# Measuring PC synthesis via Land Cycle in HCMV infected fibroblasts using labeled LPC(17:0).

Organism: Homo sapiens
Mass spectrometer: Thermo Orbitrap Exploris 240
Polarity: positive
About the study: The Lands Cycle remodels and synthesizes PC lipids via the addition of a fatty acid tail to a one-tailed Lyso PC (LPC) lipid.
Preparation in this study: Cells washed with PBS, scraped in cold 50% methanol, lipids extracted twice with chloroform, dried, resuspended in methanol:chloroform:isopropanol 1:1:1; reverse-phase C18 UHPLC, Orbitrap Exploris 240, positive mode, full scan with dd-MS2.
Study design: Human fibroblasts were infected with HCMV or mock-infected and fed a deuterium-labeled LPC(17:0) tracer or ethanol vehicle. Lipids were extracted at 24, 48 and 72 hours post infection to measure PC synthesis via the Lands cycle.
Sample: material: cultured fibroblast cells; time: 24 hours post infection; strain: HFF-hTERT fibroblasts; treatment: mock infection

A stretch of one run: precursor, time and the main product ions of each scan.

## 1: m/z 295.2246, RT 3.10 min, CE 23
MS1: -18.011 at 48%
53.0310:9 94.9479:10 196.2079:10 217.1018:30 261.2669:12 295.2249:100

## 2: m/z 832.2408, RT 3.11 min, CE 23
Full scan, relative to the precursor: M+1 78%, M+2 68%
121.0651:10 180.9618:6 192.8605:7 221.0849:13 239.0954:8 281.0513:14 299.0623:26 355.0702:100 415.0373:15 429.0901:12 663.6771:7

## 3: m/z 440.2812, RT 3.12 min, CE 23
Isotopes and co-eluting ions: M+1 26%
73.0638:4 311.1297:100 319.0929:4 440.2811:18

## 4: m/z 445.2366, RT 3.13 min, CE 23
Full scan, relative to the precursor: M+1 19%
50.9179:3 104.0516:3 251.2921:3 359.0298:15 445.2369:100

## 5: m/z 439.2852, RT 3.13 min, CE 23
104.8817:13 244.0196:13 249.0735:14 310.1142:18 310.1333:100 378.2001:14 411.6545:13 419.1517:15 422.1996:16 427.3436:14

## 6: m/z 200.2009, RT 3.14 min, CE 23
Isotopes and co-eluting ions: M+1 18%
200.2008:100

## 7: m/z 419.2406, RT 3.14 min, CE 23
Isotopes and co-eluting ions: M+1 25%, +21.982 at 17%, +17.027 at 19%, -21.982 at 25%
75.0841:1 133.9417:1 135.9578:1 150.9458:1 238.8464:1 292.0324:1 315.9456:1 419.2403:100

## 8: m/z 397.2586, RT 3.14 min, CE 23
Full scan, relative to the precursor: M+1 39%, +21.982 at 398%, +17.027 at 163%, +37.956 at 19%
95.0013:78 145.9275:91 174.1942:80 247.9982:90 258.7149:92 260.7862:86 329.0483:100

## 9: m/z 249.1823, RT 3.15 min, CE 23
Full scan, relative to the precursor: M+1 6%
88.9780:3 121.0105:3 129.8289:2 249.1832:100

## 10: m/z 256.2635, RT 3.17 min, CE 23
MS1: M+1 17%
256.2634:100

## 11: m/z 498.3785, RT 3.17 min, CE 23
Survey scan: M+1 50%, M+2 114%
212.9102:80 274.8097:85 400.8613:91 416.8503:100 467.6901:82 477.6951:90

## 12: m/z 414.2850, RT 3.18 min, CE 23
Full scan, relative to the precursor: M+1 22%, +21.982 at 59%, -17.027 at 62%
54.9119:34 59.0214:36 88.1161:37 102.0430:39 103.1432:32 118.8960:32 132.1024:37 168.1390:37 175.8803:36 229.9151:36 294.8672:37 357.1468:100 357.8241:36 361.3647:36

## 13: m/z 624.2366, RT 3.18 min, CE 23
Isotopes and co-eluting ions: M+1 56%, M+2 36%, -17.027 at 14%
141.0484:54 221.0848:72 225.2663:60 239.0954:58 249.8512:57 262.1859:52 295.1032:100

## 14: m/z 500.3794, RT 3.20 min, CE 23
60.8939:87 75.9668:85 82.0304:78 95.9456:86 183.9609:77 216.8555:94 221.2193:93 477.7128:100

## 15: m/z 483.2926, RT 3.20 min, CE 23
89.9438:34 209.2337:33 237.8280:31 274.2386:31 275.0337:33 294.3195:33 300.0252:32 333.4018:31 337.1266:100 355.1361:50 415.3179:36

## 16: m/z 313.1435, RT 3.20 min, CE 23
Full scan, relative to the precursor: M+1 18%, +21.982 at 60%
108.0260:64 177.8957:64 200.0605:58 299.0615:100

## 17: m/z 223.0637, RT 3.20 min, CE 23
53.0689:6 145.0645:8 168.0586:7 221.1033:7 223.0637:100

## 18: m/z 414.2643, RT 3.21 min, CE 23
50.7018:91 57.6570:96 75.2728:87 84.6154:96 96.4132:98 97.4617:100 101.7400:89 105.1323:82 145.6085:88 152.5886:100 390.3892:100

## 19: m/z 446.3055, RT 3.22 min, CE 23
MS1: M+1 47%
85.0344:100 235.7321:86 429.9966:93

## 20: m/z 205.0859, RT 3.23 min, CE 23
204.9868:100 205.0237:47 205.0863:19 205.1012:36 205.1219:59 205.1588:63 205.1953:66

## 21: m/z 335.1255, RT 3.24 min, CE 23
62.8977:4 63.9016:4 335.1255:100

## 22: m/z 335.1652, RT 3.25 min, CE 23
56.0401:86 73.0839:100 91.0118:87 101.0927:86 328.7026:94

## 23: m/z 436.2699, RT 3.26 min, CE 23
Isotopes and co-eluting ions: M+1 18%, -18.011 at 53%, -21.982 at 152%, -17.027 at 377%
62.9655:86 66.0232:87 149.0417:100 181.8495:89 223.8674:84 291.0226:84 332.1202:81

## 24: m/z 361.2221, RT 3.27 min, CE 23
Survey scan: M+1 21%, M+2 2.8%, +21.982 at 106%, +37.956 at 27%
68.0018:96 94.8726:96 108.1171:100

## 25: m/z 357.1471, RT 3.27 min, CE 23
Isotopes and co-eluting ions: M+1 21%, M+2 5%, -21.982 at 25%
73.0468:5 79.0538:2 81.0728:2 91.0575:2 136.1522:2 156.1983:2 287.0065:5 357.1471:100

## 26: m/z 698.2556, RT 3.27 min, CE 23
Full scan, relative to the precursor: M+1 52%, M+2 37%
79.1065:25 80.9476:27 131.1489:24 200.2067:28 213.0132:29 239.0950:35 290.2339:31 295.1032:92 304.0239:36 369.1219:100

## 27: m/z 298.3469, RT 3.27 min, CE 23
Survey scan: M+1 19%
96.0849:3 96.0890:2 199.0734:3 219.1411:2 298.3468:100

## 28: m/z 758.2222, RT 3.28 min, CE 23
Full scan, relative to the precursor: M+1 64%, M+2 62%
80.9480:7 82.9448:4 85.9595:4 149.0450:10 167.0552:8 221.0850:13 225.0430:9 239.0954:18 281.0510:31 295.1037:9 299.0616:100 341.0181:10 355.0700:48 359.0288:45 415.0367:34 426.1407:4 429.0883:53 503.1079:59 758.2207:6

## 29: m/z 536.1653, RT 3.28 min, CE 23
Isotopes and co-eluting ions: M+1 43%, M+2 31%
59.0285:22 87.0529:25 111.1328:25 172.0392:22 281.0514:24 299.0615:100 415.0366:34 427.2793:27 508.1819:30 518.4126:22

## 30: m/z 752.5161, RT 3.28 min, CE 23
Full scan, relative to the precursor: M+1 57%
80.9480:91 89.0598:100 125.8763:51 133.0860:61 134.0322:51 177.1128:62 301.0797:55 745.2501:52 752.5200:86

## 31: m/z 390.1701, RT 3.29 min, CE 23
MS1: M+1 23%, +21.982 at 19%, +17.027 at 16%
57.9209:65 71.9161:72 74.9663:73 90.8815:71 109.9369:68 119.1244:66 174.8723:66 206.8789:76 259.1948:65 268.0963:100 279.2351:65 287.7150:75 290.7573:67 292.7137:87 376.3494:70

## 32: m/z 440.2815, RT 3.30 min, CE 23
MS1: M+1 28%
66.9105:6 107.0363:5 119.0166:5 124.9884:6 230.7368:5 293.8722:5 311.1295:100 426.4156:5 440.2834:8

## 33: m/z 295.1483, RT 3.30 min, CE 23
198.8623:12 217.1011:76 225.0437:11 277.2153:15 295.1485:100

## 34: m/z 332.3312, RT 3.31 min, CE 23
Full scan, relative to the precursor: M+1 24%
240.2683:1 332.3312:100

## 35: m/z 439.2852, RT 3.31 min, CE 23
56.0779:36 66.9256:34 128.8849:35 194.9489:36 203.0710:39 213.9809:37 290.0710:32 310.1328:100 311.1298:64 393.4391:36 393.4712:40

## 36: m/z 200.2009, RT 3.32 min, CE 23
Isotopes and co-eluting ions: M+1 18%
88.0757:1 200.2008:100

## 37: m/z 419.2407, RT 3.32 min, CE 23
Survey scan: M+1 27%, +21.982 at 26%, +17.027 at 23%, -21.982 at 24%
85.0742:1 142.1327:1 155.1319:1 300.8032:1 419.2404:100

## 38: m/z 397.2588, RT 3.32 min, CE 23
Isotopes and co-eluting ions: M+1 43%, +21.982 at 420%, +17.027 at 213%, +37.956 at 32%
59.0667:91 65.9492:93 105.0560:85 106.9280:85 121.8486:100 148.0226:81 312.2208:90

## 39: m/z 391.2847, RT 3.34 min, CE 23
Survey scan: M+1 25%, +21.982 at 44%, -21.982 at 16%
63.0905:68 90.9199:75 165.8073:67 236.0697:69 257.0901:71 257.1076:100

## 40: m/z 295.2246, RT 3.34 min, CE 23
55.9482:11 56.9516:11 85.0356:11 93.0247:11 125.8925:10 217.1010:66 220.2690:9 225.0442:15 264.0922:11 295.2249:100

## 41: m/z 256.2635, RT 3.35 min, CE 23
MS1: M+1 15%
256.2634:100

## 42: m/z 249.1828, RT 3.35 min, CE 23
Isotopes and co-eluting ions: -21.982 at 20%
50.9168:6 63.0033:5 108.0893:6 172.1462:5 249.1833:100

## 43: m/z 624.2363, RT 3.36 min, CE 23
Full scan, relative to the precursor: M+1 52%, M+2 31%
87.9521:77 104.1836:82 104.2313:93 109.0426:74 138.3854:79 147.3385:82 209.5617:71 223.4266:77 295.1039:100 435.6299:83

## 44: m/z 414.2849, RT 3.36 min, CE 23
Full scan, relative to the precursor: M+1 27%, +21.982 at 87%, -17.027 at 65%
165.0139:71 185.1920:88 272.8052:100

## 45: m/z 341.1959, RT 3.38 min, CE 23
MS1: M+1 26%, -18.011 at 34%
55.8978:70 56.8892:65 57.0519:61 80.9478:100 97.8975:62 173.0957:83 179.7809:63 276.6958:61 320.9143:64 324.9885:71

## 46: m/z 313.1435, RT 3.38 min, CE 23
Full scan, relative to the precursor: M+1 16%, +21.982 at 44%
101.8757:39 220.2477:45 268.9294:41 299.0623:100

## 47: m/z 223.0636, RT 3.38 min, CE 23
61.0438:7 73.0964:6 78.8798:6 92.8655:6 129.0698:7 134.8943:6 207.0332:13 208.7982:6 217.8584:8 223.0635:100

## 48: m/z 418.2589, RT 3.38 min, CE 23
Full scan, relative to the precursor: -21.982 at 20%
156.8931:64 198.1113:64 283.0086:62 292.9123:62 333.0516:64 362.3272:65 387.2942:69 400.3291:100

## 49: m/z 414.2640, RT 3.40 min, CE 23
192.8104:94 300.8096:100 357.1451:99

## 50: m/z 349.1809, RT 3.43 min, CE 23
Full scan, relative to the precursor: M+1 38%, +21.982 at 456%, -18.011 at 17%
185.9226:100 206.9997:97

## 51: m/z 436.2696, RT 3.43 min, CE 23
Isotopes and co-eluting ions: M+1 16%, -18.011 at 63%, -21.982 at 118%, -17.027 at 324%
189.8776:76 280.9157:83 378.4422:100 428.1056:85
